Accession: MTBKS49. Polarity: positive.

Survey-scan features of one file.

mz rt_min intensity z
186.955 2.77 8.1e1 -
382.844 2.77 3.8e1 -
386.843 2.77 3.5e1 -
238.093 2.78 5.9e1 -
536.024 2.79 1.1e2 -
538.020 2.79 6.0e1 -
220.082 2.79 5.5e1 -
142.007 2.79 4.6e1 -
188.112 2.79 4.4e1 -
192.141 2.80 1.2e2 -
319.130 2.80 8.6e1 -
182.964 2.82 7.3e1 -
185.985 2.82 3.7e1 -
350.066 2.85 1.3e2 -
346.069 2.85 6.2e1 -
193.018 2.85 5.8e1 -
191.022 2.86 1.5e2 -
135.102 2.86 9.8e1 -
314.177 2.86 9.2e1 -
303.161 2.86 4.1e1 -
297.081 2.87 5.3e1 -
546.287 2.87 3.7e1 -
384.834 2.89 3.5e1 -
289.996 2.91 1.3e2 1
437.019 2.92 1.0e2 -
157.976 2.92 9.8e1 -
248.970 2.92 9.3e1 -
285.991 2.92 9.2e1 -
284.990 2.92 7.1e1 -
159.969 2.92 5.3e1 -
322.024 2.92 4.1e1 -
130.970 2.92 3.7e1 -
186.968 2.93 1.4e2 -
385.845 2.94 3.4e1 -
113.964 2.95 1.2e2 -
147.937 2.96 6.3e1 -
140.995 2.97 1.1e2 -
130.967 2.98 5.4e1 -
114.959 2.98 5.3e1 -
178.991 2.98 5.2e1 -
485.122 3.01 7.3e1 -
712.946 3.03 7.4e1 1
297.083 3.03 4.4e1 -
460.003 3.03 3.7e1 -
936.988 3.03 3.5e1 -
325.091 3.04 9.5e1 -
509.952 3.04 7.3e1 -
792.899 3.04 7.2e1 -
1054.925 3.04 5.2e1 -
819.087 3.04 4.9e1 -
621.870 3.04 4.6e1 -
616.087 3.04 4.4e1 -
103.058 3.04 4.4e1 -
460.014 3.04 3.9e1 -
236.946 3.04 3.9e1 -
358.101 3.04 3.7e1 -
633.867 3.04 3.6e1 -
928.483 3.04 3.5e1 -
474.972 3.04 1.2e2 -
374.073 3.04 1.1e2 -
577.068 3.04 9.8e1 -
392.145 3.04 9.8e1 -
400.016 3.04 9.6e1 1
516.984 3.04 8.9e1 -
769.979 3.04 8.5e1 1
1378.014 3.04 8.2e1 1
114.038 3.04 7.6e1 -
927.990 3.04 7.5e1 -
916.058 3.04 7.3e1 -
182.047 3.04 7.1e1 -
316.944 3.04 7.1e1 -
763.164 3.04 7.0e1 -
794.896 3.04 7.0e1 1
901.036 3.04 6.8e1 -
579.062 3.04 6.8e1 -
196.046 3.04 6.7e1 -
449.976 3.04 6.5e1 -
145.049 3.04 6.4e1 -
445.981 3.04 6.3e1 -
918.053 3.04 6.2e1 -
1052.929 3.04 5.4e1 -
623.872 3.04 5.3e1 1
511.953 3.04 4.8e1 -
1377.012 3.04 4.6e1 -
318.940 3.04 3.8e1 -
929.988 3.04 3.4e1 -
622.865 3.04 3.4e1 -
899.032 3.05 9.0e1 -
451.970 3.05 7.3e1 -
470.974 3.05 6.9e1 -
450.980 3.05 4.9e1 -
146.064 3.05 4.3e1 -
716.939 3.05 3.9e1 -
758.128 3.08 4.5e1 -
382.840 3.08 4.3e1 -
381.071 3.09 1.1e2 -
493.976 3.09 7.8e1 -
191.032 3.09 5.5e1 -
334.044 3.09 3.9e1 -
495.974 3.10 4.1e1 -
